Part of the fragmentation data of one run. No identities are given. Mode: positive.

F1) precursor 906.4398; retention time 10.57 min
440.1958 6
439.1922 42
438.1888 100
398.1965 15
366.1703 14
364.1546 7
348.1606 9
346.1443 7
338.1765 11
336.1603 10
320.1659 9
318.1489 15
274.1053 7
273.1487 12
265.1220 9
241.1224 22
213.1278 19
185.1332 7

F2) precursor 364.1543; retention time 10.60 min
364.1530 86
348.1613 42
346.1438 42
338.1742 46
336.1589 62
320.1652 58
318.1500 98
306.1490 56
281.1170 83
263.1066 90
253.1226 52
241.1217 49
239.1067 90
213.1279 100
211.1120 46
170.0449 44
105.0705 77
60.0455 60

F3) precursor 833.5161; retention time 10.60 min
361.3138 9
360.3105 38
343.3077 2
342.3002 12
324.2903 3
301.2936 3
300.2897 15
283.2832 7
282.2791 41
266.2561 1
265.2520 7
264.2686 4
102.0555 2
86.0608 1
74.0610 4
61.0488 2
60.0455 100
58.0662 1

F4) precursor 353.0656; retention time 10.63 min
353.0655 100
327.0775 1
326.0742 6
325.0708 29
105.0700 1

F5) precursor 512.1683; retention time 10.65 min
457.2946 6
433.2224 6
362.1679 5
361.1646 19
355.2632 3
266.1313 3
254.1024 16
239.1071 3
229.0807 5
228.0871 3
227.0835 21
209.1174 6
177.0913 3
173.0961 7
136.0841 13
135.0808 100
117.0550 3
73.0658 5

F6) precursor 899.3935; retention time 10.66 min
497.1958 6
496.1941 21
438.1894 2
427.1922 5
426.2907 3
426.1882 26
425.2869 12
418.1609 2
398.2401 5
367.3211 2
338.1442 23
337.1410 100
336.1577 2
335.1239 3
333.1125 3
332.1102 10
311.1617 5
112.0373 4

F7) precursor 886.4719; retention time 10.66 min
498.2004 3
497.1975 26
496.1940 100
494.1810 2
478.1845 2
450.1881 2
436.1713 2
419.1600 2
418.1624 7
413.2887 3
401.1391 2
352.1517 2
335.1255 5
333.1140 6
332.1106 30
267.1357 3
252.0482 1
239.1069 2

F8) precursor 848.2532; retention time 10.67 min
497.1980 30
496.1942 100
436.1740 9
419.1625 2
418.1634 16
401.1349 5
398.1935 4
375.0470 8
335.1227 8
333.1143 5
332.1107 39
267.1362 7
241.1219 7
213.1275 3
185.1334 2
173.0968 2
135.0810 5
60.0454 7

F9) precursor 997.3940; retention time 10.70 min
526.2420 62
525.1908 25
524.1883 100
498.2523 8
497.1974 12
496.1938 56
494.1748 5
478.1825 4
443.3127 4
436.1734 16
418.1612 12
361.1071 5
360.1059 36
352.1520 8
335.1248 12
332.1106 24
267.1356 12
213.1271 2

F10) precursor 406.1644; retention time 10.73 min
376.2599 3
346.1442 6
318.1486 6
290.1537 4
284.1368 6
283.1330 11
265.1220 4
264.1101 22
263.1067 100
256.1412 7
255.1380 16
242.1258 3
241.1220 6
237.1275 4
227.1428 3
213.1281 6
209.1328 2
90.0556 3

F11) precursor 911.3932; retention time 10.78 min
497.1972 5
496.1941 16
440.1944 2
439.1921 25
438.1888 100
436.1737 2
418.1621 2
395.1826 1
376.2598 2
352.1521 2
337.1406 1
335.1262 2
332.1110 5
275.1084 2
274.1053 10
213.1273 1
173.0967 1
135.0808 2

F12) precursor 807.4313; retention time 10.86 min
493.2583 9
457.2367 5
439.1914 5
438.1887 18
398.2413 5
326.1835 9
325.1801 41
284.1579 4
283.1542 21
281.1753 5
210.1203 3
209.1174 30
191.1071 13
173.0963 26
147.0807 3
136.0841 7
135.0809 100
73.0656 3

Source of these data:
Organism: Fusarium fujikuroi
MS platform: Q Exactive
Treatment: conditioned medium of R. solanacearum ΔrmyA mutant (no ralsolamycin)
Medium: low-nitrogen ICI medium (6 mM NH4NO3)
Material: culture extract
Dataset: Fusarium
